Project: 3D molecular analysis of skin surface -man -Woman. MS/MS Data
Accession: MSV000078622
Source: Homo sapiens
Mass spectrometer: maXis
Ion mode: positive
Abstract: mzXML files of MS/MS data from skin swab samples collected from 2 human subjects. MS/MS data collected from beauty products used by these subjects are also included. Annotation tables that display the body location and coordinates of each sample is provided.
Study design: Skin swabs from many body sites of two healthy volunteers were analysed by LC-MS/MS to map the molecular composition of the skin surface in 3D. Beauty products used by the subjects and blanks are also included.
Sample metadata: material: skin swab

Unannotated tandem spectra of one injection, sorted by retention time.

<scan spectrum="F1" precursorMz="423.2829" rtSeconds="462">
<mz_values>119.0914 135.0070 171.1499 177.0711 180.7845 221.1351 239.1803 327.2888 347.3200 357.3424 367.2861 369.0312 383.0084 383.2109 385.3058 395.1815 404.3333 405.1300 405.8433 412.8009 419.2144 419.3977 421.2216 421.2502 421.3155 423.2811</mz_values>
<intensity_values>9 9 14 14 11 9 9 13 10 19 11 13 9 9 12 12 10 10 13 13 11 8 13 11 11 100</intensity_values>
</scan>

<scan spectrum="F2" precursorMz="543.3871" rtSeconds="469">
<mz_values>85.0518 155.0790 168.8225 184.8934 221.1469 224.1282 235.2416 267.1227 287.1467 289.7019 325.9759 333.1946 375.1695 406.6575 433.0877 458.9548 469.3866 474.2975 482.1138 499.3867 501.2029 503.1965 507.3344 540.3646 541.2196 541.3567 541.3964 543.3833</mz_values>
<intensity_values>11 12 13 11 16 15 13 12 12 22 11 12 11 12 11 12 12 11 13 11 13 14 12 12 14 14 13 100</intensity_values>
</scan>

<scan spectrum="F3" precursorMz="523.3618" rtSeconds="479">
<mz_values>90.8890 131.9492 145.0176 148.1619 167.8336 173.0739 177.0604 207.0492 245.1385 267.1910 311.3024 341.2198 369.1954 372.9562 388.0960 393.4503 401.3452 452.8061 453.2974 457.3232 480.3804 485.3177 499.9738 500.3566 520.8896 521.1000 521.3434 523.3607</mz_values>
<intensity_values>2 3 2 2 2 2 2 3 2 2 2 2 2 2 2 2 3 2 2 4 3 2 2 2 2 2 14 100</intensity_values>
</scan>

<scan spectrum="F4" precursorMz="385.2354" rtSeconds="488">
<mz_values>110.1159 135.0069 136.1190 159.1221 184.8933 192.0731 201.0821 206.1709 211.1730 219.9793 231.9201 237.1500 287.1229 293.2727 294.9861 303.9019 333.1980 336.8991 339.2960 343.0749 367.3293 368.3449 376.9136 383.1949 383.3005 383.3664 383.4387 385.2350</mz_values>
<intensity_values>6 10 5 4 9 6 6 6 5 5 4 7 5 4 6 6 7 6 6 7 11 12 6 7 6 5 7 100</intensity_values>
</scan>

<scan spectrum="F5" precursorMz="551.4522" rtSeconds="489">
<mz_values>97.1121 133.0920 136.9144 139.1495 141.1721 177.1259 178.1186 222.1425 223.1581 269.2935 284.1734 309.1880 311.2982 313.3116 316.2158 327.2023 357.3356 391.2351 507.4243 507.4557 518.3766 529.0063 533.4557 546.9669 549.0773 549.3718 549.6371 551.4459</mz_values>
<intensity_values>21 100 30 23 28 26 22 24 20 22 21 24 22 67 23 60 56 20 42 24 31 31 21 24 25 40 21 83</intensity_values>
</scan>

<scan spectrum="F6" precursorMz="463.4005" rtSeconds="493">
<mz_values>133.0892 135.1017 147.0954 178.1211 184.9799 195.8117 199.0916 239.1558 268.2719 269.2768 270.0023 270.2999 293.0988 297.2433 300.1906 309.0161 311.2963 359.0897 381.3000 382.3071 389.0844 397.3226 398.3325 421.2208 424.2490 428.3704 443.2267 445.3620</mz_values>
<intensity_values>40 50 51 43 45 40 52 100 37 50 47 55 52 42 39 41 49 42 42 59 53 38 55 40 37 61 40 52</intensity_values>
</scan>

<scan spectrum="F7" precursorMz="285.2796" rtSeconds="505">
<mz_values>97.1122 127.1141 131.1095 159.1374 167.1507 173.1593 177.1692 183.1093 195.1749 201.1869 243.2449 269.1891 283.1446 285.2759</mz_values>
<intensity_values>20 21 20 25 31 22 24 7 29 16 17 20 16 100</intensity_values>
</scan>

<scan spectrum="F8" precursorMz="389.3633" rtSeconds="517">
<mz_values>97.1100 113.1412 117.0953 119.1261 127.1521 135.0022 141.1697 142.1751 149.0278 155.1898 179.1425 181.8857 193.1420 197.2298 200.7775 213.2255 238.2668 255.2689 256.2736 257.2718 274.2933 289.1024 313.3099 314.3179 319.1631 332.0293 350.2113 389.3628</mz_values>
<intensity_values>19 83 31 19 39 19 19 15 37 14 16 22 17 53 18 15 15 100 17 19 17 14 76 14 15 19 22 48</intensity_values>
</scan>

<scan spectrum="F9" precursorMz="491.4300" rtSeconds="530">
<mz_values>133.0923 135.1087 177.1176 189.0430 191.1145 193.1254 239.1510 249.8220 269.8324 297.8540 315.0311 353.9006 357.1052 385.3750 435.8669 451.3654 452.3360 466.9147 469.3611 475.8546 488.3319 488.5894 488.8269 489.1985 489.3529 489.4211 489.8033 491.4263</mz_values>
<intensity_values>26 33 56 30 28 24 52 23 36 21 26 34 29 24 21 32 22 39 46 32 39 37 34 26 43 39 25 100</intensity_values>
</scan>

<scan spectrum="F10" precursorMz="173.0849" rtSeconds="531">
<mz_values>90.9004 93.9824 120.0902 129.1253 133.0946 141.0573 143.9794 146.0908 156.1066 160.1127 161.1064 173.0812</mz_values>
<intensity_values>12 12 10 17 11 16 11 10 11 16 4 100</intensity_values>
</scan>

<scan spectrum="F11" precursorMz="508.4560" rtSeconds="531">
<mz_values>133.0923 209.1219 230.8848 239.1512 261.1263 294.9417 304.9645 313.2744 371.0714 371.1558 381.3040 385.3759 402.9974 425.3157 426.3547 438.2301 447.4183 451.3461 463.7207 465.3808 485.0933 491.4251 492.4332 493.4536 496.5043 505.3683 506.3396 508.4585</mz_values>
<intensity_values>40 48 32 51 24 32 42 39 21 26 30 39 40 30 38 37 37 21 35 46 26 100 26 29 28 27 29 25</intensity_values>
</scan>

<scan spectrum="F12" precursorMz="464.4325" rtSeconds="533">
<mz_values>111.1247 117.1040 129.9974 145.8287 159.0443 175.1483 186.0072 190.0623 226.7995 226.9524 246.8364 255.2644 256.2722 299.7047 313.3058 329.7812 347.8095 354.0066 368.3468 369.7729 381.1447 381.8055 384.2164 413.0917 447.3088 447.4003 448.4108 456.7146</mz_values>
<intensity_values>27 39 34 34 30 36 25 27 26 23 25 63 34 30 43 29 36 35 30 26 25 30 30 27 25 100 73 23</intensity_values>
</scan>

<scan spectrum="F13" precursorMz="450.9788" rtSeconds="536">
<mz_values>108.8769 158.9615 169.0293 197.2255 198.2308 245.1104 257.1378 279.1233 289.1498 314.3214 315.0028 319.9031 358.8070 380.9504 381.2945 381.3390 382.3423 383.0548 403.2811 411.2856 413.2653 448.2142 448.4037 448.6652 449.2021 449.2387 449.3076 449.3990</mz_values>
<intensity_values>38 33 38 58 39 34 40 44 55 9 39 36 56 30 45 100 41 38 20 46 50 46 64 21 27 52 50 21</intensity_values>
</scan>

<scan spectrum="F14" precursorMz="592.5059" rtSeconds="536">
<mz_values>157.1601 173.0791 263.1674 270.9792 283.1073 313.2533 336.9393 371.0829 392.2318 425.1761 457.8850 470.2836 506.3932 520.9621 525.2864 531.3566 543.9173 546.1987 547.2783 549.3987 569.0088 589.3339 589.3796 589.4504 590.4011 590.4401 590.5723 590.8922</mz_values>
<intensity_values>45 37 34 43 50 45 36 34 39 50 45 32 41 34 48 40 31 38 50 52 48 39 69 46 100 34 40 33</intensity_values>
</scan>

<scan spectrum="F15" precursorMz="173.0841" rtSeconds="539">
<mz_values>128.9715 160.1203 171.1392 173.0832</mz_values>
<intensity_values>16 17 5 100</intensity_values>
</scan>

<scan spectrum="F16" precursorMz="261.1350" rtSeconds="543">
<mz_values>172.1144 190.1501 205.2519 259.0784 259.1234 261.1312</mz_values>
<intensity_values>14 8 8 14 11 100</intensity_values>
</scan>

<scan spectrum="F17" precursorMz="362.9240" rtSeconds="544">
<mz_values>158.9654 200.1492 226.9521 275.9273 279.8952 279.9752 325.2504 342.3087 360.3544 361.0045 361.1399 361.2352</mz_values>
<intensity_values>16 18 100 17 17 29 15 17 23 17 25 15</intensity_values>
</scan>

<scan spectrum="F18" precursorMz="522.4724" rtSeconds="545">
<mz_values>80.1121 97.1139 117.0974 133.0462 135.1132 175.1351 197.2345 209.0440 225.0167 264.7500 270.9776 294.2788 306.9624 313.3048 315.0029 326.9824 354.0127 400.4124 402.9133 435.2228 456.1106 487.4328 505.4484 506.4301 507.4190 512.9256 520.2534 520.5121</mz_values>
<intensity_values>73 77 88 68 68 68 100 82 84 84 70 75 66 86 77 55 77 71 61 57 73 57 59 59 71 80 75 75</intensity_values>
</scan>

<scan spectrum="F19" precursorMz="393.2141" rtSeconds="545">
<mz_values>132.9935 149.0253 167.0325 184.8932 203.2183 225.0406 266.9728 322.7676 327.2308 338.8853 340.1652 350.7327 391.2346 391.3103 393.2117</mz_values>
<intensity_values>35 25 21 27 4 15 27 3 12 28 31 15 24 38 100</intensity_values>
</scan>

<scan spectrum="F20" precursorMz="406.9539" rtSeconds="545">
<mz_values>81.0158 135.0074 136.1561 148.8674 252.8760 269.9433 270.9785 271.0955 271.9088 297.1673 314.9991 320.2910 359.8669 363.0527 367.2436 404.0966 404.3607 405.1993 405.2159 405.2656</mz_values>
<intensity_values>39 90 17 32 34 17 100 15 17 27 23 42 23 26 20 28 27 26 30 14</intensity_values>
</scan>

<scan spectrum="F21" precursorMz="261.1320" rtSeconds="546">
<mz_values>90.9022 105.1449 122.1070 130.1176 158.0044 188.0811 259.0812 259.1137 261.1313</mz_values>
<intensity_values>6 7 8 10 5 9 14 14 100</intensity_values>
</scan>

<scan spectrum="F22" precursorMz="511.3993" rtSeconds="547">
<mz_values>173.0843 180.8164 180.9931 198.2307 199.1621 242.9212 243.9278 247.0052 269.7996 270.9809 315.3101 315.9819 332.1779 397.1458 401.0735 441.2880 443.2268 450.7795 508.2119 508.2938 508.3342 508.4284 508.5361 509.2382 509.3308 509.3667</mz_values>
<intensity_values>77 59 39 87 77 66 85 49 25 66 23 20 33 66 77 74 61 74 25 57 59 62 59 84 44 100</intensity_values>
</scan>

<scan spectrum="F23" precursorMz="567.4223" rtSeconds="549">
<mz_values>117.0953 121.1436 135.9542 140.0805 141.9450 185.8986 226.9555 228.9565 265.9626 294.1765 362.9261 364.9438 406.0674 406.9341 430.9405 469.8520 497.3293 501.1045 528.7036 529.3536 541.9464 542.6415 550.1172 553.2772 565.2692 565.3449 565.3828 567.4150</mz_values>
<intensity_values>37 32 23 37 23 29 68 22 35 28 27 40 20 23 46 19 33 20 33 23 21 32 40 21 28 32 40 100</intensity_values>
</scan>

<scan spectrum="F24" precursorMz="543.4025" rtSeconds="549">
<mz_values>135.0102 186.0886 201.0369 226.9494 270.9773 293.1500 315.1016 315.1299 327.1913 336.9246 338.9697 342.9938 355.2608 362.8709 381.3116 406.9334 406.9467 406.9596 447.1656 447.8687 458.9522 478.1712 497.3870 535.3782 540.2751 541.3535 541.4952 543.4069</mz_values>
<intensity_values>33 15 30 22 100 23 38 20 27 50 23 17 28 21 31 24 19 26 17 19 28 20 23 25 26 34 22 56</intensity_values>
</scan>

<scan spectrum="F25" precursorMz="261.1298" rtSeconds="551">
<mz_values>133.0004 133.0739 149.8062 162.9378 201.1527 203.0681 205.0837 243.8843 259.0822 259.1234 259.2868 261.1324</mz_values>
<intensity_values>18 6 13 8 14 7 12 12 13 3 12 100</intensity_values>
</scan>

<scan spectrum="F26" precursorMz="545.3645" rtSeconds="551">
<mz_values>135.0038 162.0271 219.9351 230.0027 270.9819 291.2009 320.8756 365.1639 406.9493 428.3500 429.3804 474.9390 478.9376 481.2618 485.9886 500.8606 522.6032 524.4019 524.5295 542.3172 542.4238 542.9152 543.2191 543.2905 543.3906 543.4755 543.5682 545.3578</mz_values>
<intensity_values>24 22 27 23 47 25 25 25 55 21 19 67 23 19 23 27 27 21 20 31 29 45 27 30 100 29 30 21</intensity_values>
</scan>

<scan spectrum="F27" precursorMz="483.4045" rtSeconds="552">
<mz_values>150.9704 208.9924 227.2044 246.0773 260.9494 270.3164 287.9701 316.0068 345.2385 346.7563 358.0724 359.0258 370.1251 379.9606 389.1356 415.1086 416.4559 441.2850 443.3276 446.7745 467.4525 474.7959 480.2495 481.2585 481.3576 481.5557 481.8471 483.4006</mz_values>
<intensity_values>19 19 16 24 22 18 20 17 16 16 18 13 14 18 20 12 25 14 13 15 13 15 15 97 16 20 18 100</intensity_values>
</scan>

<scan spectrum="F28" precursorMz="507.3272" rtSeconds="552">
<mz_values>127.1543 135.0015 156.1862 198.2308 226.9525 234.8876 255.2680 274.9761 314.9887 315.0699 315.3279 324.0169 371.3398 378.9139 421.2131 429.2773 437.2433 439.1513 446.1648 451.1855 481.0523 504.3353 504.4426 505.1088 505.2117 505.3171 505.3856 507.3278</mz_values>
<intensity_values>39 46 44 31 45 42 83 32 30 29 36 36 42 40 30 39 38 35 37 33 35 38 38 35 30 29 77 100</intensity_values>
</scan>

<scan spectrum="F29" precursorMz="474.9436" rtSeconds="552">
<mz_values>131.8303 135.0075 158.9665 184.9069 200.9467 226.9495 270.9802 339.0139 341.2123 346.7266 349.1656 353.2616 359.8823 403.1813 404.9094 406.9471 417.3214 419.2059 428.9929 433.3526 436.8064 441.2599 457.3444 472.1716 472.3228 472.8292 473.2491 473.3436</mz_values>
<intensity_values>17 52 22 8 10 19 100 18 19 18 16 12 15 19 12 37 22 15 28 18 24 18 17 15 20 18 11 60</intensity_values>
</scan>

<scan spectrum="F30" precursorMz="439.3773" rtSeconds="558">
<mz_values>104.9982 135.0093 140.0665 202.9988 216.8913 234.0346 300.9880 315.9045 362.2688 387.2891 425.9073 434.0535 436.6654 437.1313 437.2322 437.3633 437.4393 439.3781</mz_values>
<intensity_values>17 15 7 22 13 10 15 15 7 8 13 3 7 15 39 14 10 100</intensity_values>
</scan>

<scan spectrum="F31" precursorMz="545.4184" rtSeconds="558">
<mz_values>132.9937 135.0093 136.0124 167.0740 190.9662 207.9467 263.3276 270.9754 272.9965 315.0420 320.8617 332.1711 345.0059 363.9109 426.1825 434.9537 446.3249 476.2242 479.1994 490.8051 494.3962 506.4923 509.3629 542.3826 542.4568 542.6422 543.3801 543.5374</mz_values>
<intensity_values>33 25 19 23 32 35 33 100 50 30 23 19 34 26 33 24 20 33 21 33 28 24 42 23 41 41 24 33</intensity_values>
</scan>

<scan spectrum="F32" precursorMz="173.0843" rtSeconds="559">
<mz_values>120.0837 129.9611 156.0668 159.0970 160.0976 171.1524 173.0821</mz_values>
<intensity_values>11 7 8 4 7 9 100</intensity_values>
</scan>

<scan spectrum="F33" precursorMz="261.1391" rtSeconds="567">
<mz_values>90.0166 113.1456 120.0118 157.9070 208.1361 215.0983 221.0937 227.8169 245.1355 259.0825</mz_values>
<intensity_values>6 16 50 48 74 47 6 57 41 100</intensity_values>
</scan>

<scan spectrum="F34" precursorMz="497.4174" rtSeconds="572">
<mz_values>146.1076 177.1186 226.9572 227.9549 237.7480 247.0147 294.9380 294.9656 312.7076 353.1448 358.1929 364.8945 364.9368 378.9837 381.8250 386.4276 398.9724 416.4194 417.9884 429.3309 431.9162 458.9290 459.3725 488.2595 495.3387 495.3757 495.8083 497.4169</mz_values>
<intensity_values>7 5 15 5 5 6 5 6 7 5 5 4 4 5 4 5 4 4 4 4 5 4 7 5 5 5 7 100</intensity_values>
</scan>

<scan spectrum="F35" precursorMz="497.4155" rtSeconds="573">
<mz_values>78.9798 135.0021 150.9506 158.9693 224.9957 226.9539 233.0700 236.9414 270.9742 291.0511 294.9277 324.8984 342.0506 362.2195 362.9199 363.9253 372.8596 381.8634 442.7992 457.3524 458.9413 491.8319 494.2889 495.2440 495.2983 495.3780 495.5729 497.4164</mz_values>
<intensity_values>9 8 9 10 8 38 11 8 12 8 12 7 5 7 9 9 12 7 8 6 7 5 12 10 8 8 9 100</intensity_values>
</scan>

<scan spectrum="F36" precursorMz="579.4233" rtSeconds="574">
<mz_values>117.0974 135.0083 140.0050 183.0657 226.9492 233.8849 236.9659 246.9894 262.2560 299.1052 307.9778 310.9957 362.9402 366.7859 372.1490 377.0138 377.9727 445.9667 446.8792 471.1208 509.2540 535.5850 539.3222 576.3091 576.4095 576.4855 577.3177 579.4227</mz_values>
<intensity_values>11 23 12 9 9 11 11 9 14 11 11 12 11 9 11 11 10 11 10 10 14 13 14 9 12 11 10 100</intensity_values>
</scan>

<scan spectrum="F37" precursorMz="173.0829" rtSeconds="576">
<mz_values>107.9755 112.8409 129.9928 138.9827 155.1136 157.0778 158.0970 160.1109 173.0844</mz_values>
<intensity_values>10 2 8 7 10 8 7 10 100</intensity_values>
</scan>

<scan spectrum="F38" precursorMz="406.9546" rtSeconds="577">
<mz_values>135.0077 158.9690 160.9372 184.8961 200.9552 214.0516 224.9273 236.0939 259.0593 267.9722 270.9774 271.8368 271.9811 285.2780 294.9349 300.0011 323.0360 334.1657 391.8492 405.0816 405.1719 405.2619 405.3300</mz_values>
<intensity_values>95 35 22 37 45 35 52 42 25 50 100 15 31 26 37 26 31 6 26 20 74 35 29</intensity_values>
</scan>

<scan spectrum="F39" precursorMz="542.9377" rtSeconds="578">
<mz_values>124.0854 135.0107 136.0147 222.0743 226.9620 268.9605 270.9768 271.9791 273.1610 296.8900 371.9041 404.9178 406.9589 407.9551 429.2571 469.7276 474.9369 476.8802 476.9367 477.9325 493.8653 539.3002 540.2805 540.3330 540.4083 540.8635 541.2726 541.4376</mz_values>
<intensity_values>25 25 25 22 24 25 76 36 25 32 29 26 100 30 25 27 41 27 22 27 25 25 46 34 60 31 27 22</intensity_values>
</scan>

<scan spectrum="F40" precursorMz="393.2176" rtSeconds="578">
<mz_values>75.0857 121.1087 148.9940 149.0280 189.0515 221.9735 242.2061 247.9322 255.0679 258.9411 307.3362 313.1691 323.0435 339.3367 345.9344 351.2851 373.3832 391.1565</mz_values>
<intensity_values>55 66 61 50 81 77 8 61 66 59 75 47 61 70 100 80 52 45</intensity_values>
</scan>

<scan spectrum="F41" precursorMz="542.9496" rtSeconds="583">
<mz_values>135.0067 150.1427 206.9002 226.9553 268.9536 269.9859 270.9811 271.0562 271.9810 272.9895 296.9992 320.8617 339.0430 362.9391 401.8794 404.8892 404.9212 404.9853 448.2646 458.9591 480.4717 504.4557 507.7868 511.3134 511.8175 540.3311 540.8411 541.3441</mz_values>
<intensity_values>17 23 16 20 15 15 100 18 15 19 18 16 14 14 18 18 18 21 16 22 16 18 23 18 16 41 22 21</intensity_values>
</scan>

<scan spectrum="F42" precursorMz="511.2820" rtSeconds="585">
<mz_values>94.9338 133.0829 135.0067 142.9429 144.9455 211.2104 226.9612 270.9840 271.0888 288.2737 305.3326 305.9867 314.9954 375.9479 394.9315 415.8708 449.8458 477.3138 492.4941 505.3274 506.6032 507.8028 508.3283 508.8499 508.8813 509.2719 509.4067 511.2757</mz_values>
<intensity_values>9 26 26 100 21 13 21 31 18 26 25 29 20 26 18 20 8 38 24 15 15 32 54 21 11 24 34 64</intensity_values>
</scan>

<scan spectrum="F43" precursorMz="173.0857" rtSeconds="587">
<mz_values>82.0399 93.0644 112.9676 138.0107 152.0038 156.8955 158.9763 171.0723 171.1000 173.0822</mz_values>
<intensity_values>12 13 8 12 14 12 10 11 10 100</intensity_values>
</scan>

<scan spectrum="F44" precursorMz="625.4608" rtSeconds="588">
<mz_values>128.9714 150.0229 175.9550 200.1292 201.1637 217.1048 271.9742 315.0276 418.9283 423.9495 424.8965 459.8113 464.9295 474.9482 491.9289 518.9601 534.8206 568.3579 570.2479 614.1428 618.9658 621.3943 623.3058 623.3812 623.4011 623.4732 623.7183 625.4645</mz_values>
<intensity_values>61 65 50 54 63 51 52 46 63 54 44 58 64 44 45 51 57 77 69 50 46 58 49 48 87 71 57 100</intensity_values>
</scan>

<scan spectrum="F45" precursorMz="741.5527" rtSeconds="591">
<mz_values>200.7914 226.9504 270.9821 315.0013 343.0674 362.9200 401.1973 406.9741 430.9189 430.9486 483.9897 509.2363 585.7935 604.4508 631.0464 674.4946 702.4409 709.7070 710.2744 715.2263 716.7973 717.4902 720.9059 722.4778 738.4781 739.1668 739.4540 741.5499</mz_values>
<intensity_values>19 27 22 33 18 16 15 16 15 16 17 17 16 17 15 15 19 22 18 20 18 18 21 19 19 20 28 100</intensity_values>
</scan>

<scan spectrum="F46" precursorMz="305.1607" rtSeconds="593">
<mz_values>149.0957 190.0786 190.9521 243.8997 260.8174 261.1935 266.8849 267.2004 298.6992 303.1084 305.1576</mz_values>
<intensity_values>11 10 7 7 16 11 7 10 7 25 100</intensity_values>
</scan>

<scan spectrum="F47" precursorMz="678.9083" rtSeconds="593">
<mz_values>100.1234 135.0091 156.9879 226.9504 255.2645 270.9794 271.9776 313.3128 324.8948 338.9622 354.9794 371.2858 371.3439 399.1629 406.9530 431.0146 474.9407 541.9414 542.9268 543.9261 569.4218 641.8559 661.1689 672.9344 675.6114 675.7769 676.4031 676.4598</mz_values>
<intensity_values>39 87 49 51 49 98 39 40 40 35 38 37 35 43 58 40 37 36 74 37 56 40 44 37 39 44 100 94</intensity_values>
</scan>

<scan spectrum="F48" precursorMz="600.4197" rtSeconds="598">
<mz_values>179.0014 181.7838 222.1483 247.0241 270.9880 315.0064 319.1846 360.9893 362.9317 405.1297 430.9200 464.8939 479.7045 514.7756 534.9226 562.6039 564.3660 568.3919 584.7203 597.3160 597.8736 598.3604 598.4095 598.4479 598.7206 598.8806 598.9131 600.4224</mz_values>
<intensity_values>15 19 22 19 19 16 17 21 15 22 17 15 15 15 17 18 19 19 24 31 26 17 17 35 15 15 23 100</intensity_values>
</scan>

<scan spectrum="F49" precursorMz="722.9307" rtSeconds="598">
<mz_values>158.9690 226.9520 268.9602 270.9815 341.0212 342.9018 353.2009 363.9386 374.8649 396.9873 518.9553 519.9361 586.9570 588.8422 624.8578 687.4265 692.5339 696.7354 702.4837 704.1857 704.6903 710.4076 717.7733 719.4681 719.7849 721.1577 721.4142 722.9352</mz_values>
<intensity_values>44 40 46 42 50 44 35 41 37 47 68 47 92 38 36 52 38 57 41 42 47 43 44 51 47 65 41 100</intensity_values>
</scan>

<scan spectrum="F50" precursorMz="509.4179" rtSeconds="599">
<mz_values>122.0895 129.9951 169.0836 226.9465 243.1204 259.1298 265.9671 270.9728 300.9878 304.9741 306.8999 317.0867 337.0965 371.0753 375.1964 412.3075 439.1680 463.0953 465.9863 474.7959 488.9546 493.4005 506.8368 507.2106 507.2536 507.3305 507.7998</mz_values>
<intensity_values>4 37 14 19 32 22 47 24 30 27 24 24 27 26 21 33 33 24 28 7 27 29 29 51 7 100 65</intensity_values>
</scan>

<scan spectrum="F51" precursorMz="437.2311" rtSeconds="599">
<mz_values>195.2441 233.2951 265.9622 276.0794 281.9332 287.2073 300.9947 326.9647 343.2188 351.1356 434.2604 435.2103 435.2754 437.2352</mz_values>
<intensity_values>7 9 13 9 10 9 8 11 12 13 13 12 15 100</intensity_values>
</scan>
